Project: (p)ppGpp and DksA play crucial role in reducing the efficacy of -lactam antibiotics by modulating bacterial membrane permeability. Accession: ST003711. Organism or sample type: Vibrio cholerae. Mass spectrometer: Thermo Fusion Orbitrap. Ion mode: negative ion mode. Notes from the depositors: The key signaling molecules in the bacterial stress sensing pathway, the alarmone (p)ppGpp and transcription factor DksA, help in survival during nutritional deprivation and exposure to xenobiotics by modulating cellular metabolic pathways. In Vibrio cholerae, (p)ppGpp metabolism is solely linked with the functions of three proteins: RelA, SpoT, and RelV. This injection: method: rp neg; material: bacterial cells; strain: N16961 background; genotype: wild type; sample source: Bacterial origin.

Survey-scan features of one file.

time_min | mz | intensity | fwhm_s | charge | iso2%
0.46 | 163.9413 | 1.1e4 | 16 | - | -
0.46 | 205.9359 | 1.1e4 | 12 | - | -
0.46 | 353.8961 | 1.1e4 | 12 | - | -
0.46 | 136.8943 | 1.0e4 | 16 | - | -
0.46 | 216.8803 | 6.6e3 | 11 | - | -
0.46 | 101.9408 | 6.5e3 | 11 | - | -
0.46 | 196.9438 | 6.4e3 | 23 | - | -
0.46 | 195.8109 | 5.4e3 | 9 | - | -
0.46 | 141.0556 | 4.9e3 | 21 | - | -
0.46 | 328.8308 | 4.9e3 | 12 | - | -
0.46 | 377.8440 | 4.7e3 | 12 | - | -
0.46 | 323.8726 | 4.7e3 | 14 | - | -
0.46 | 356.8307 | 4.5e3 | 12 | - | -
0.46 | 94.9948 | 3.9e3 | 9 | - | -
0.46 | 193.9267 | 3.9e3 | 25 | - | -
0.46 | 193.9322 | 3.9e3 | 25 | - | -
0.46 | 294.8309 | 3.5e3 | 11 | - | -
0.49 | 114.9339 | 2.8e4 | 14 | - | -
0.49 | 252.9164 | 2.5e4 | 12 | - | -
0.49 | 219.8454 | 2.2e4 | 11 | - | -
0.49 | 265.8511 | 2.1e4 | 11 | - | -
0.49 | 257.9138 | 1.9e4 | 12 | - | -
0.49 | 255.8223 | 1.7e4 | 9 | - | -
0.49 | 348.8593 | 1.6e4 | 14 | - | -
0.49 | 118.9267 | 1.4e4 | 11 | - | -
0.49 | 335.8912 | 1.2e4 | 14 | - | -
0.49 | 261.8511 | 1.0e4 | 9 | - | -
0.49 | 224.9214 | 1.0e4 | 11 | - | -
0.49 | 277.8769 | 7.6e3 | 12 | - | -
0.49 | 220.1469 | 7.0e3 | 25 | - | -
0.49 | 257.8567 | 5.9e3 | 14 | - | -
0.49 | 130.9440 | 5.3e3 | 9 | - | -
0.49 | 218.8538 | 4.2e3 | 7 | - | -
0.52 | 229.8743 | 3.4e4 | 7 | - | -
0.52 | 365.8849 | 2.5e4 | 7 | - | -
0.52 | 197.9024 | 2.5e4 | 11 | - | -
0.52 | 275.8799 | 2.4e4 | 9 | - | -
0.52 | 306.9390 | 2.4e4 | 5 | - | -
0.52 | 195.8552 | 1.9e4 | 5 | - | -
0.52 | 267.8482 | 1.7e4 | 11 | - | -
0.52 | 221.8425 | 1.5e4 | 9 | - | -
0.52 | 322.8869 | 1.4e4 | 5 | - | -
0.52 | 166.9243 | 1.3e4 | 9 | - | -
0.52 | 231.8714 | 1.2e4 | 11 | - | -
0.52 | 291.8838 | 1.0e4 | 5 | - | -
0.52 | 136.8617 | 9.1e3 | 19 | - | -
0.52 | 199.8995 | 8.7e3 | 12 | - | -
0.52 | 187.8735 | 8.5e3 | 9 | - | -
0.52 | 325.8624 | 7.8e3 | 12 | - | -
0.52 | 210.9497 | 7.0e3 | 18 | - | -
0.52 | 324.8823 | 6.8e3 | 12 | - | -
0.52 | 189.8706 | 5.1e3 | 9 | - | -
0.52 | 201.9061 | 4.3e3 | 11 | - | -
0.52 | 162.8933 | 4.0e3 | 21 | - | -
0.55 | 90.9931 | 1.7e4 | 16 | - | -
0.61 | 130.9575 | 2.4e4 | 9 | - | -
0.67 | 252.9050 | 2.6e4 | 11 | - | -
0.67 | 189.0881 | 1.2e4 | 11 | - | -
0.70 | 118.0508 | 3.4e4 | 7 | - | -
0.70 | 323.9635 | 3.0e4 | 5 | - | -
0.70 | 110.9851 | 2.8e4 | 7 | - | -
0.70 | 289.0332 | 2.3e4 | 7 | - | -
0.70 | 98.9737 | 1.8e4 | 11 | - | -
0.70 | 169.8335 | 1.8e4 | 5 | - | -
0.70 | 167.8366 | 1.4e4 | 19 | - | -
0.70 | 203.0866 | 1.3e4 | 12 | - | -
0.70 | 166.8331 | 1.0e4 | 16 | - | -
0.73 | 211.0014 | 1.6e4 | 9 | - | -
0.76 | 164.8393 | 2.7e4 | 7 | - | -
0.76 | 196.8949 | 2.7e4 | 9 | - | -
0.76 | 225.0617 | 2.7e4 | 7 | - | -
0.76 | 135.0298 | 2.1e4 | 7 | - | -
0.76 | 205.0830 | 2.0e4 | 7 | - | -
0.76 | 166.8351 | 9.2e3 | 11 | - | -
0.79 | 628.0565 | 2.4e4 | 11 | - | -
0.79 | 257.0070 | 2.1e4 | 25 | - | -
0.79 | 231.0159 | 1.8e4 | 7 | - | -
0.79 | 154.8984 | 1.5e4 | 12 | - | -
0.79 | 177.8448 | 1.3e4 | 18 | - | -
0.79 | 187.8736 | 1.3e4 | 12 | - | -
0.79 | 168.9489 | 8.1e3 | 14 | - | -
0.79 | 587.0303 | 7.0e3 | 14 | - | -
0.79 | 188.8659 | 7.0e3 | 9 | - | -
0.79 | 186.8656 | 5.8e3 | 12 | - | -
0.82 | 380.0034 | 3.3e4 | 7 | - | -
0.82 | 873.2733 | 3.2e4 | 7 | - | -
0.82 | 628.1543 | 3.1e4 | 5 | - | -
0.82 | 503.1622 | 3.0e4 | 5 | - | -
0.82 | 119.0348 | 2.9e4 | 12 | - | -
0.82 | 260.0890 | 2.2e4 | 7 | - | -
0.82 | 291.0837 | 2.1e4 | 7 | - | -
0.82 | 142.0509 | 2.0e4 | 7 | - | -
0.82 | 351.9976 | 2.0e4 | 9 | - | -
0.82 | 258.0387 | 1.7e4 | 11 | - | -
0.82 | 386.0163 | 1.6e4 | 11 | - | -
0.82 | 274.1048 | 1.5e4 | 11 | - | -
0.82 | 207.0510 | 1.5e4 | 12 | - | -
0.82 | 616.0233 | 1.2e4 | 9 | - | -
0.82 | 211.8309 | 1.1e4 | 14 | - | -
0.82 | 231.8634 | 1.1e4 | 9 | - | -
0.82 | 271.0227 | 8.0e3 | 7 | - | -
0.82 | 219.8627 | 7.1e3 | 11 | - | -
0.82 | 137.8989 | 7.1e3 | 67 | - | -
0.82 | 237.8978 | 6.8e3 | 14 | - | -
0.85 | 125.8731 | 3.4e4 | 12 | - | -
0.85 | 135.9018 | 2.8e4 | 16 | - | -
0.85 | 227.8944 | 2.6e4 | 23 | - | -
0.85 | 334.1258 | 2.6e4 | 7 | - | -
0.85 | 166.9750 | 2.5e4 | 14 | - | -
0.85 | 574.0597 | 2.3e4 | 9 | - | -
0.85 | 243.0277 | 2.2e4 | 11 | - | -
0.85 | 290.1076 | 2.1e4 | 5 | - | -
0.85 | 127.8701 | 2.0e4 | 12 | - | -
0.85 | 241.8922 | 1.8e4 | 46 | - | -
0.85 | 267.0964 | 1.8e4 | 5 | - | -
0.85 | 203.8444 | 1.6e4 | 18 | - | -
0.85 | 90.9928 | 1.5e4 | 14 | - | -
0.85 | 136.9097 | 1.5e4 | 23 | - | -
0.85 | 118.9267 | 1.4e4 | 89 | - | -
0.85 | 271.0937 | 1.4e4 | 5 | - | -
0.85 | 290.0884 | 1.4e4 | 18 | - | -
0.85 | 590.0795 | 1.4e4 | 9 | - | -
0.85 | 122.8940 | 1.3e4 | 18 | - | -
0.85 | 130.9441 | 1.3e4 | 12 | - | -
0.85 | 165.8439 | 1.3e4 | 12 | - | -
0.85 | 179.8419 | 1.3e4 | 18 | - | -
0.85 | 124.8944 | 1.1e4 | 18 | - | -
0.85 | 311.0864 | 1.1e4 | 14 | - | -
0.85 | 182.9000 | 9.6e3 | 11 | - | -
0.85 | 226.8240 | 8.7e3 | 14 | - | -
0.85 | 658.9863 | 8.6e3 | 16 | - | -
0.85 | 353.9958 | 8.6e3 | 9 | - | -
0.85 | 279.7672 | 7.8e3 | 14 | - | -
0.85 | 640.0680 | 7.2e3 | 7 | - | -
0.85 | 159.8600 | 6.0e3 | 7 | - | -
0.85 | 138.8900 | 4.5e3 | 27 | - | -
0.88 | 212.9685 | 3.5e4 | 5 | - | -
0.88 | 197.9024 | 3.0e4 | 21 | - | -
0.88 | 222.8299 | 2.6e4 | 16 | - | -
0.88 | 104.9537 | 2.2e4 | 14 | - | -
0.88 | 170.8708 | 2.0e4 | 14 | - | -
0.88 | 224.8270 | 2.0e4 | 18 | - | -
0.88 | 319.8457 | 1.8e4 | 7 | - | -
0.88 | 182.8967 | 1.3e4 | 12 | - | -
0.88 | 218.8172 | 1.3e4 | 7 | - | -
0.88 | 299.9325 | 1.2e4 | 16 | - | -
0.88 | 279.8748 | 1.2e4 | 7 | - | -
0.88 | 136.8939 | 1.2e4 | 18 | - | -
0.88 | 196.9439 | 1.2e4 | 14 | - | -
0.88 | 252.9868 | 9.9e3 | 11 | - | -
0.88 | 360.9709 | 9.5e3 | 69 | - | -
0.88 | 281.8719 | 8.9e3 | 5 | - | -
0.88 | 311.0272 | 8.8e3 | 12 | - | -
0.88 | 172.8712 | 8.6e3 | 9 | - | -
0.88 | 166.9243 | 7.4e3 | 11 | - | -
0.88 | 189.8707 | 6.4e3 | 12 | - | -
0.88 | 148.9496 | 6.4e3 | 11 | - | -
0.88 | 138.9067 | 6.2e3 | 16 | - | -
0.91 | 180.8996 | 3.2e4 | 19 | - | -
0.91 | 456.0663 | 3.0e4 | 7 | - | -
0.91 | 223.8995 | 2.9e4 | 11 | - | -
0.91 | 222.9102 | 2.9e4 | 9 | - | -
0.91 | 212.9549 | 2.4e4 | 7 | - | -
0.91 | 252.9733 | 2.3e4 | 9 | - | -
0.91 | 164.9272 | 2.2e4 | 12 | - | -
0.91 | 261.8733 | 1.8e4 | 9 | - | -
0.91 | 297.8500 | 1.6e4 | 7 | - | -
0.91 | 177.9127 | 1.3e4 | 14 | - | -
0.91 | 714.0686 | 1.0e4 | 7 | - | -
0.91 | 261.8134 | 1.0e4 | 14 | - | -
0.94 | 164.9570 | 3.4e4 | 48 | - | -
0.94 | 71.0137 | 2.9e4 | 11 | - | -
0.94 | 222.9837 | 2.8e4 | 11 | - | -
0.94 | 253.8269 | 1.8e4 | 12 | - | -
0.94 | 299.9191 | 1.8e4 | 11 | - | -
0.94 | 258.8191 | 1.7e4 | 12 | - | -
0.94 | 256.8221 | 1.5e4 | 12 | - | -
0.94 | 230.9912 | 1.2e4 | 9 | - | -
0.94 | 255.8839 | 1.2e4 | 9 | - | -
0.94 | 310.9999 | 1.2e4 | 9 | - | -
0.94 | 252.9637 | 9.5e3 | 9 | - | -
0.94 | 341.9295 | 8.3e3 | 7 | - | -
0.94 | 274.9552 | 6.9e3 | 7 | - | -
0.94 | 272.9322 | 6.6e3 | 9 | - | -
0.94 | 290.9940 | 6.6e3 | 7 | - | -
0.94 | 154.9961 | 6.1e3 | 9 | - | -
0.94 | 289.8904 | 5.8e3 | 9 | - | -
0.94 | 168.8362 | 3.6e3 | 16 | - | -
0.97 | 319.9475 | 2.5e4 | 9 | - | -
0.97 | 234.9395 | 1.6e4 | 11 | - | -
0.97 | 202.9778 | 1.5e4 | 9 | - | -
0.97 | 283.9029 | 1.4e4 | 14 | - | -
0.97 | 270.9107 | 9.7e3 | 9 | - | -
0.97 | 255.9290 | 9.6e3 | 9 | - | -
0.97 | 402.9952 | 8.5e3 | 27 | - | -
0.97 | 273.9425 | 8.0e3 | 9 | - | -
0.97 | 302.0489 | 7.9e3 | 14 | - | -
0.97 | 90.7729 | 7.1e3 | 28 | - | -
0.97 | 300.9267 | 6.6e3 | 7 | - | -
0.97 | 391.9005 | 6.5e3 | 37 | - | -
